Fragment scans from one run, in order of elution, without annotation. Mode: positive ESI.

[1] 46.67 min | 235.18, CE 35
peak_mz: [85.94, 86.96]
int: [999, 60]

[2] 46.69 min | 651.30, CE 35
peak_mz: [337.05, 436.13, 437.17, 462.02, 479.90, 494.09, 495.04, 583.10, 591.13, 601.06, 601.90, 614.92, 615.25, 619.19, 620.15, 632.96]
int: [46, 147, 45, 73, 80, 559, 148, 40, 37, 62, 34, 43, 37, 999, 377, 38]

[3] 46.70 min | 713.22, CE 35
peak_mz: [498.02, 500.02, 524.06, 525.00, 525.22, 526.06, 528.04, 556.06, 557.02, 558.08, 588.04, 588.92, 589.85, 621.05, 621.92, 622.11, 623.04, 653.04, 653.82, 654.08, 654.92, 655.17, 663.09, 679.91, 681.12, 682.04, 683.03, 695.14]
int: [46, 35, 94, 31, 40, 50, 61, 438, 99, 125, 105, 39, 34, 382, 131, 133, 136, 557, 135, 158, 159, 131, 51, 30, 999, 398, 342, 41]

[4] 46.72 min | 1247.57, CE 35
peak_mz: [435.26, 453.00, 471.26, 579.28, 596.96, 615.06, 755.02, 755.26, 772.71, 772.95, 773.29, 776.81, 790.56, 790.73, 790.94, 791.26, 810.35, 952.83, 953.11, 1071.33, 1084.46, 1085.00, 1099.88, 1114.46, 1114.64, 1114.92, 1202.27, 1226.50]
int: [256, 179, 253, 205, 470, 599, 731, 579, 755, 636, 316, 340, 782, 869, 999, 339, 532, 481, 914, 236, 196, 383, 191, 188, 175, 294, 210, 266]

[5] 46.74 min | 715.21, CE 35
peak_mz: [498.08, 524.04, 526.00, 528.05, 529.98, 556.04, 557.05, 557.98, 559.03, 560.05, 620.88, 621.12, 622.05, 623.07, 624.07, 625.05, 653.00, 654.04, 655.07, 655.89, 656.14, 657.03, 681.04, 682.03, 683.01, 684.05, 685.05, 695.00]
int: [40, 54, 63, 54, 49, 261, 128, 177, 84, 66, 242, 233, 96, 230, 141, 78, 518, 188, 317, 110, 143, 97, 999, 406, 591, 328, 204, 50]

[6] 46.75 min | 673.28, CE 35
peak_mz: [233.08, 296.95, 439.93, 597.10, 641.14, 642.16]
int: [42, 73, 36, 41, 999, 387]

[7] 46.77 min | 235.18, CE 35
peak_mz: [85.95, 86.93]
int: [999, 48]

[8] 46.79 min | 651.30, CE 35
peak_mz: [337.00, 337.17, 401.19, 436.12, 437.21, 462.03, 463.06, 479.96, 480.71, 480.97, 494.06, 495.02, 559.01, 559.20, 575.00, 583.01, 591.12, 601.13, 602.07, 602.26, 615.14, 619.12, 620.16, 633.05]
int: [46, 48, 41, 177, 68, 134, 42, 124, 33, 33, 719, 199, 35, 33, 33, 32, 86, 88, 46, 39, 115, 999, 442, 47]

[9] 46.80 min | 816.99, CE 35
peak_mz: [241.91, 244.02, 343.83, 345.80, 345.99, 347.88, 437.90, 438.80, 439.83, 440.95, 441.91, 442.86, 457.12, 457.44, 457.75, 531.82, 532.00, 533.65, 533.95, 534.74, 534.90, 535.85, 536.09, 617.06, 619.13, 620.09, 621.09]
int: [50, 40, 88, 127, 115, 62, 371, 60, 999, 147, 362, 48, 47, 45, 38, 49, 51, 60, 141, 35, 40, 33, 43, 32, 57, 34, 37]

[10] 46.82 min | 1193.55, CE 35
peak_mz: [632.83, 665.32, 687.18, 731.19, 732.31, 775.05, 996.03, 996.34, 1023.22, 1044.86, 1087.36, 1097.44, 1107.23, 1146.20, 1147.19, 1147.99, 1149.33, 1149.98, 1150.29, 1151.28, 1155.00, 1155.43, 1166.31, 1173.51, 1173.91, 1174.09, 1175.25, 1176.15]
int: [86, 83, 89, 203, 72, 129, 86, 94, 71, 103, 116, 71, 86, 140, 114, 72, 999, 332, 536, 247, 102, 70, 163, 91, 139, 124, 77, 80]

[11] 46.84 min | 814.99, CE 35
peak_mz: [241.96, 244.02, 343.85, 345.95, 437.92, 438.96, 439.92, 440.91, 441.93, 455.23, 455.60, 457.17, 457.42, 457.74, 531.74, 531.95, 532.91, 533.90, 617.04, 618.96, 632.15, 681.41, 724.95, 738.49, 738.81, 739.26, 794.88, 796.21]
int: [137, 46, 200, 165, 841, 181, 999, 138, 239, 41, 54, 76, 70, 43, 88, 91, 49, 197, 53, 57, 34, 55, 39, 37, 54, 41, 37, 44]

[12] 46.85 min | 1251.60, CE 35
peak_mz: [423.33, 425.13, 437.25, 455.22, 473.04, 473.27, 581.11, 581.39, 582.19, 598.99, 599.19, 630.99, 760.90, 810.58, 922.59, 972.94, 1102.54, 1102.87, 1103.16, 1104.01, 1104.90, 1105.27, 1118.15, 1118.63, 1118.91, 1119.19, 1205.30, 1234.37]
int: [437, 345, 283, 616, 332, 287, 349, 364, 559, 306, 267, 490, 275, 357, 261, 292, 395, 999, 880, 907, 430, 310, 280, 288, 457, 431, 471, 332]

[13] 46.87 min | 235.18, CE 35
peak_mz: [85.87, 86.95]
int: [999, 52]

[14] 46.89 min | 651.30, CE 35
peak_mz: [337.07, 436.17, 437.12, 462.05, 479.94, 494.12, 495.05, 559.18, 590.86, 591.14, 601.16, 615.11, 619.17, 620.18, 633.05, 634.10]
int: [34, 107, 41, 81, 89, 468, 122, 33, 37, 52, 77, 49, 999, 256, 85, 37]

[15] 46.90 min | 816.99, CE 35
peak_mz: [242.00, 244.00, 343.95, 345.92, 347.90, 437.91, 438.91, 439.90, 440.84, 441.87, 442.81, 443.78, 457.39, 457.69, 459.45, 531.94, 533.91, 534.85, 535.79, 618.83, 619.03, 620.96, 740.85, 799.04]
int: [101, 35, 86, 145, 64, 478, 73, 999, 167, 433, 68, 41, 42, 52, 33, 76, 93, 32, 94, 57, 54, 40, 31, 38]

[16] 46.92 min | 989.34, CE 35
peak_mz: [439.08, 624.40, 777.04, 779.07, 800.01, 813.95, 869.12, 874.13, 874.39, 874.83, 927.64, 928.03, 939.99, 943.07, 943.31, 943.57, 944.33, 945.28, 953.13, 956.92, 966.62, 969.12, 969.47, 970.02, 971.01, 971.24, 972.32, 972.86]
int: [371, 419, 360, 358, 482, 437, 414, 363, 370, 435, 448, 682, 368, 691, 999, 589, 737, 358, 397, 345, 395, 800, 610, 438, 445, 696, 396, 376]

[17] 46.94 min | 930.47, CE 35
peak_mz: [407.21, 424.73, 425.21, 435.21, 441.07, 453.14, 454.12, 471.23, 599.01, 617.09, 618.23, 657.19, 701.09, 753.07, 767.02, 846.09, 860.30, 894.66, 895.04, 901.50, 903.31, 910.36, 910.99, 912.09, 912.68, 913.09, 913.37, 915.67]
int: [202, 102, 115, 180, 111, 999, 203, 210, 108, 105, 96, 88, 190, 128, 89, 86, 86, 94, 118, 122, 110, 111, 505, 216, 104, 145, 132, 94]

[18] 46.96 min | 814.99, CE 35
peak_mz: [242.04, 243.96, 341.90, 343.87, 345.79, 345.99, 437.89, 438.90, 439.85, 440.83, 441.05, 441.92, 455.32, 455.55, 455.71, 457.57, 531.87, 533.80, 534.03, 535.85, 616.87, 617.08, 619.01, 785.32, 790.23, 795.00, 795.87, 797.00]
int: [113, 60, 54, 175, 125, 125, 999, 139, 971, 63, 71, 310, 62, 49, 47, 60, 95, 182, 156, 61, 48, 57, 55, 62, 47, 58, 48, 64]

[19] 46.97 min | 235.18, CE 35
peak_mz: [85.92, 86.94]
int: [999, 60]

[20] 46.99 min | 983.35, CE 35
peak_mz: [322.94, 367.05, 558.77, 581.18, 805.91, 810.82, 812.59, 889.05, 916.32, 928.18, 937.41, 937.95, 941.18, 941.35, 946.54, 946.97, 951.39, 952.66, 954.02, 957.23, 958.69, 963.04, 963.54, 963.89, 964.17, 964.84, 965.12, 965.98]
int: [422, 332, 413, 345, 368, 363, 999, 380, 422, 366, 349, 457, 511, 433, 584, 395, 600, 489, 508, 470, 385, 541, 518, 560, 655, 630, 426, 413]

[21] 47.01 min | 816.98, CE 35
peak_mz: [241.93, 244.04, 341.86, 343.89, 345.93, 347.91, 437.87, 438.65, 438.89, 439.86, 440.99, 441.92, 442.85, 443.86, 457.33, 457.58, 459.31, 531.77, 533.95, 534.88, 535.83, 535.99, 619.02, 725.50, 796.81, 797.10, 798.92, 799.22]
int: [92, 35, 37, 170, 217, 87, 395, 62, 127, 999, 175, 496, 49, 50, 35, 43, 33, 64, 156, 39, 68, 55, 72, 44, 33, 42, 33, 38]

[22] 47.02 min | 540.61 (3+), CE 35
peak_mz: [311.05, 453.87, 456.09, 474.43, 491.03, 491.26, 491.54, 497.72, 509.52, 509.86, 519.56, 521.96, 523.09, 525.36, 525.70, 527.70, 555.13, 582.29, 582.64, 583.10, 679.59, 680.20, 736.20, 736.74, 737.23, 737.65, 737.82, 808.16]
int: [42, 33, 49, 35, 134, 102, 153, 91, 172, 122, 31, 49, 38, 85, 88, 35, 40, 38, 39, 37, 35, 54, 999, 825, 403, 46, 49, 40]

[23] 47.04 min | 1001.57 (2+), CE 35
peak_mz: [828.64, 848.40, 857.40, 858.39, 872.28, 890.73, 891.36, 893.27, 897.92, 898.33, 898.80, 899.41, 906.91, 907.28, 907.80, 947.26, 947.79, 948.27, 948.74, 956.31, 956.95, 957.30, 957.92, 1257.28, 1257.56, 1457.46, 1457.78, 1528.64]
int: [197, 382, 391, 166, 180, 207, 223, 405, 503, 548, 181, 167, 695, 726, 509, 227, 477, 220, 185, 694, 999, 582, 185, 286, 239, 192, 249, 205]

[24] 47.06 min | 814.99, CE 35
peak_mz: [241.92, 243.81, 341.74, 343.85, 344.80, 345.87, 437.90, 438.92, 439.87, 440.96, 441.81, 455.25, 455.48, 457.26, 457.53, 457.82, 531.76, 532.84, 533.90, 618.91, 619.17, 737.76, 738.12, 782.40, 794.79, 795.11, 796.25, 804.23]
int: [86, 48, 44, 105, 46, 144, 760, 103, 999, 70, 162, 58, 58, 59, 61, 66, 53, 67, 131, 64, 53, 50, 62, 75, 75, 50, 50, 60]

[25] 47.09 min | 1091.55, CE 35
peak_mz: [423.36, 520.82, 581.25, 639.24, 724.23, 730.94, 767.76, 778.49, 778.81, 796.67, 913.47, 913.71, 945.13, 969.97, 982.58, 1001.26, 1006.13, 1015.21, 1033.51, 1043.82, 1046.22, 1047.14, 1054.95, 1056.49, 1062.42, 1072.29, 1072.77, 1073.05]
int: [845, 489, 679, 430, 400, 480, 414, 692, 695, 587, 999, 460, 503, 484, 474, 602, 409, 425, 564, 478, 700, 424, 636, 428, 485, 482, 488, 479]

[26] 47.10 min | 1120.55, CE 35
peak_mz: [437.12, 437.40, 454.86, 455.27, 473.06, 614.30, 618.92, 634.92, 764.29, 810.14, 810.54, 943.30, 972.77, 972.91, 973.15, 974.02, 989.27, 1002.41, 1003.76, 1007.59, 1040.46, 1064.67, 1088.58, 1100.88, 1101.19, 1101.45, 1102.09, 1102.41]
int: [839, 579, 366, 999, 570, 309, 433, 330, 330, 340, 298, 351, 756, 752, 748, 473, 313, 309, 551, 369, 318, 292, 351, 317, 599, 392, 426, 624]

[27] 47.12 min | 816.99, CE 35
peak_mz: [241.83, 241.99, 243.95, 343.74, 343.98, 345.85, 347.78, 437.91, 438.86, 439.81, 440.80, 441.82, 442.81, 457.25, 457.65, 459.49, 531.92, 533.74, 533.94, 535.58, 535.91, 618.88, 619.16, 736.31, 786.35, 796.91, 797.11, 804.94]
int: [74, 72, 54, 69, 101, 158, 56, 518, 92, 999, 155, 449, 48, 57, 62, 41, 85, 114, 110, 42, 88, 42, 43, 59, 57, 56, 38, 52]

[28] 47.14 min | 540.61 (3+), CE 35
peak_mz: [491.17, 491.48, 497.51, 497.85, 498.24, 509.43, 509.83, 510.17, 525.54, 526.09, 582.59, 679.69, 680.26, 736.30, 736.73, 737.21]
int: [172, 117, 33, 32, 37, 114, 95, 38, 114, 40, 66, 40, 60, 999, 803, 219]

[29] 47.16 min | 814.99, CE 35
peak_mz: [241.96, 343.91, 345.86, 347.82, 437.90, 438.82, 438.99, 439.86, 440.75, 441.83, 455.45, 457.54, 531.90, 533.65, 533.92, 535.87, 616.97, 618.78, 619.09, 681.72, 737.68, 753.23, 794.93, 795.21, 795.90, 796.21, 796.89, 804.27]
int: [88, 182, 170, 85, 915, 179, 162, 999, 81, 201, 82, 91, 130, 83, 150, 41, 73, 42, 91, 45, 66, 39, 59, 43, 41, 49, 55, 42]

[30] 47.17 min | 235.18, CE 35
peak_mz: [85.91, 86.92]
int: [999, 45]

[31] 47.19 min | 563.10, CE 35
peak_mz: [315.04, 316.00, 474.15, 474.42, 474.78, 475.44, 475.93, 512.46]
int: [999, 162, 84, 86, 95, 86, 51, 35]

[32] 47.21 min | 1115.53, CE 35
peak_mz: [435.28, 453.14, 471.12, 493.08, 579.05, 596.93, 597.17, 610.96, 615.01, 754.82, 755.04, 772.53, 772.87, 773.12, 777.11, 790.82, 791.03, 866.07, 937.22, 938.31, 952.41, 952.85, 953.13, 1041.39, 1061.48, 1069.87, 1072.40, 1099.95]
int: [258, 476, 233, 370, 264, 568, 471, 364, 654, 999, 759, 256, 513, 338, 216, 555, 601, 334, 493, 436, 260, 637, 541, 291, 604, 248, 230, 228]

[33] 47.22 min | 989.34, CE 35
peak_mz: [337.09, 354.94, 375.15, 421.10, 438.99, 642.95, 747.48, 749.00, 754.59, 767.23, 768.30, 791.18, 794.87, 796.94, 808.90, 827.13, 860.12, 921.13, 929.95, 930.69, 940.04, 941.12, 951.91, 969.23, 970.00, 970.50, 970.99, 971.34]
int: [478, 427, 312, 667, 716, 294, 813, 299, 423, 304, 332, 300, 337, 296, 555, 453, 364, 485, 590, 999, 296, 297, 308, 448, 524, 731, 516, 544]

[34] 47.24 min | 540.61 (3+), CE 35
peak_mz: [481.95, 491.21, 497.58, 498.16, 509.50, 509.88, 510.21, 525.38, 525.60, 525.97, 582.65, 626.15, 679.69, 680.24, 736.19, 736.78, 737.70]
int: [46, 204, 51, 53, 105, 67, 30, 51, 55, 41, 44, 32, 52, 56, 999, 665, 67]

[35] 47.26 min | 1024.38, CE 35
peak_mz: [311.00, 311.22, 322.95, 337.16, 340.64, 355.09, 438.92, 456.76, 457.04, 468.92, 486.71, 618.86, 779.04, 796.80, 809.03, 847.10, 847.27, 848.13, 849.24, 861.47, 922.53, 944.40, 962.59, 987.15, 988.67, 988.90, 1005.11, 1006.22]
int: [237, 397, 323, 347, 251, 245, 255, 294, 290, 322, 267, 261, 331, 396, 344, 509, 577, 299, 236, 378, 368, 999, 828, 281, 737, 519, 257, 248]

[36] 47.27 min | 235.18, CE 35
peak_mz: [85.89, 86.98]
int: [999, 55]

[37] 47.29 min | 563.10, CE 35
peak_mz: [314.99, 316.00, 474.23, 474.50, 474.73, 475.32]
int: [999, 153, 47, 42, 49, 41]

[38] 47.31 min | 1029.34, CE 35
peak_mz: [491.15, 509.13, 525.16, 543.09, 544.08, 641.12, 653.18, 654.04, 671.10, 672.13, 673.14, 675.21, 795.12, 796.09, 846.22, 851.16, 851.49, 852.13, 853.25, 966.21, 999.20, 1000.23, 1001.36, 1009.12, 1009.85, 1010.73, 1011.19, 1012.11]
int: [41, 48, 45, 74, 39, 60, 129, 46, 999, 431, 83, 65, 86, 49, 35, 91, 35, 39, 43, 54, 268, 192, 34, 34, 44, 71, 300, 162]

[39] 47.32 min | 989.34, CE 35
peak_mz: [323.09, 325.03, 337.04, 341.10, 354.98, 393.10, 403.15, 414.95, 420.87, 432.92, 438.95, 450.89, 456.65, 456.82, 468.83, 469.10, 487.06, 487.32, 643.14, 692.94, 766.94, 767.27, 778.70, 779.03, 796.99, 809.13, 958.97, 971.19]
int: [516, 618, 788, 265, 539, 427, 286, 245, 367, 257, 999, 365, 246, 296, 330, 472, 481, 236, 240, 259, 419, 437, 253, 463, 437, 297, 268, 286]

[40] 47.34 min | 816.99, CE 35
peak_mz: [241.88, 243.99, 343.92, 345.86, 347.87, 437.94, 438.90, 439.90, 440.86, 441.83, 442.82, 443.83, 455.34, 457.50, 459.55, 482.76, 483.10, 531.64, 531.88, 533.87, 534.88, 535.68, 619.12, 620.82, 621.11, 797.05, 798.19]
int: [61, 34, 95, 177, 62, 380, 89, 999, 146, 395, 32, 60, 32, 49, 34, 59, 70, 33, 60, 109, 34, 83, 33, 31, 34, 33, 34]

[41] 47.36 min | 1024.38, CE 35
peak_mz: [311.09, 322.98, 325.10, 337.13, 340.82, 355.06, 439.05, 456.71, 468.86, 634.55, 761.14, 767.11, 778.99, 796.84, 798.53, 847.37, 848.37, 861.40, 902.85, 936.27, 936.88, 988.38, 988.69, 989.10, 1005.07, 1005.32, 1006.27, 1007.04]
int: [323, 478, 328, 639, 351, 314, 382, 627, 352, 467, 383, 492, 575, 482, 302, 405, 535, 401, 292, 374, 418, 624, 999, 489, 360, 471, 337, 366]

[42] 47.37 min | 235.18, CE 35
peak_mz: [85.90, 86.91]
int: [999, 57]

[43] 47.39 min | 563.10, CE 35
peak_mz: [315.04, 316.04, 474.14, 474.57, 474.84, 475.13, 475.48, 475.82]
int: [999, 125, 49, 106, 118, 72, 90, 44]

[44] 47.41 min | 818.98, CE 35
peak_mz: [241.88, 244.04, 343.82, 345.73, 345.94, 347.88, 437.84, 439.89, 440.89, 441.92, 442.89, 443.86, 459.27, 533.95, 535.89, 618.93, 621.02, 643.23, 703.61, 722.91, 736.25, 786.18, 793.82, 798.98, 799.30, 800.06, 800.27, 800.99]
int: [96, 80, 101, 176, 179, 165, 226, 985, 190, 999, 177, 200, 64, 204, 156, 114, 97, 57, 74, 59, 61, 62, 57, 89, 58, 74, 58, 83]

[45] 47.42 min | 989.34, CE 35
peak_mz: [323.05, 337.00, 354.82, 355.13, 421.05, 433.24, 439.17, 468.88, 486.77, 715.04, 747.05, 779.02, 796.73, 811.21, 818.04, 826.39, 933.30, 934.27, 943.37, 952.07, 952.72, 969.41, 970.58, 971.03, 972.09, 972.27, 973.33, 974.76]
int: [497, 870, 514, 559, 505, 425, 956, 528, 592, 432, 453, 999, 712, 436, 433, 516, 462, 419, 650, 659, 436, 571, 434, 738, 459, 691, 533, 499]

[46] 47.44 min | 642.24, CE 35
peak_mz: [286.99, 287.82, 311.10, 328.99, 352.96, 394.96, 413.01, 414.05, 417.11, 429.33, 430.76, 431.03, 448.53, 448.91, 449.85, 472.67, 511.01, 552.92, 571.03, 581.08, 583.18, 588.99, 611.36, 623.02, 623.70, 624.34, 624.74, 625.10]
int: [999, 103, 109, 87, 103, 126, 245, 86, 104, 186, 156, 181, 252, 393, 84, 136, 139, 95, 193, 89, 102, 85, 89, 276, 104, 165, 350, 266]

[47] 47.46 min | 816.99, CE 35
peak_mz: [241.83, 242.12, 244.01, 343.85, 345.90, 347.84, 437.86, 438.85, 439.91, 440.92, 441.92, 442.90, 443.87, 457.59, 459.21, 531.79, 532.03, 533.89, 535.85, 536.05, 617.04, 619.03, 620.94, 771.12, 797.06, 797.69, 798.12, 799.12]
int: [62, 46, 52, 98, 152, 67, 403, 90, 999, 189, 463, 54, 50, 54, 40, 64, 54, 201, 75, 47, 51, 70, 38, 55, 36, 39, 36, 44]

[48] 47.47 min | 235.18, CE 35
peak_mz: [85.86, 86.93]
int: [999, 43]

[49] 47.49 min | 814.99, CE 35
peak_mz: [241.94, 243.92, 341.90, 343.87, 345.90, 347.80, 437.92, 438.93, 439.91, 440.91, 441.90, 455.57, 456.99, 457.39, 531.92, 533.00, 533.87, 617.01, 618.90, 737.81, 738.80, 769.13, 789.31, 794.94, 795.62, 796.46, 796.78, 804.34]
int: [89, 35, 61, 161, 169, 51, 847, 153, 999, 146, 254, 61, 42, 46, 163, 35, 132, 56, 45, 45, 66, 37, 39, 42, 48, 54, 37, 37]

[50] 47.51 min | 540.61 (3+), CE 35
peak_mz: [491.13, 491.42, 491.80, 497.60, 509.50, 509.79, 510.10, 525.56, 582.57, 679.73, 680.00, 680.22, 736.31, 736.73, 737.22, 737.76]
int: [139, 112, 61, 46, 79, 67, 35, 101, 35, 46, 31, 37, 999, 695, 244, 34]

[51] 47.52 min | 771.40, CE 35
peak_mz: [293.17, 311.09, 329.03, 347.02, 424.67, 523.08, 558.89, 564.04, 575.79, 576.98, 594.65, 595.03, 600.41, 624.76, 669.51, 687.85, 695.09, 707.96, 716.86, 734.70, 735.13, 743.00, 748.04, 751.10, 752.30, 752.93, 754.14, 754.37]
int: [165, 645, 999, 236, 98, 145, 220, 102, 100, 381, 156, 198, 109, 128, 127, 122, 164, 98, 144, 349, 170, 173, 110, 109, 301, 719, 185, 160]

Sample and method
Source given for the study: Lotus japonicus
Acquired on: LTQ-FT (Thermo Fisher Scientific)
Sample: tissue: stem; organism: Lotus japonicus; ecotype: MG-20
Data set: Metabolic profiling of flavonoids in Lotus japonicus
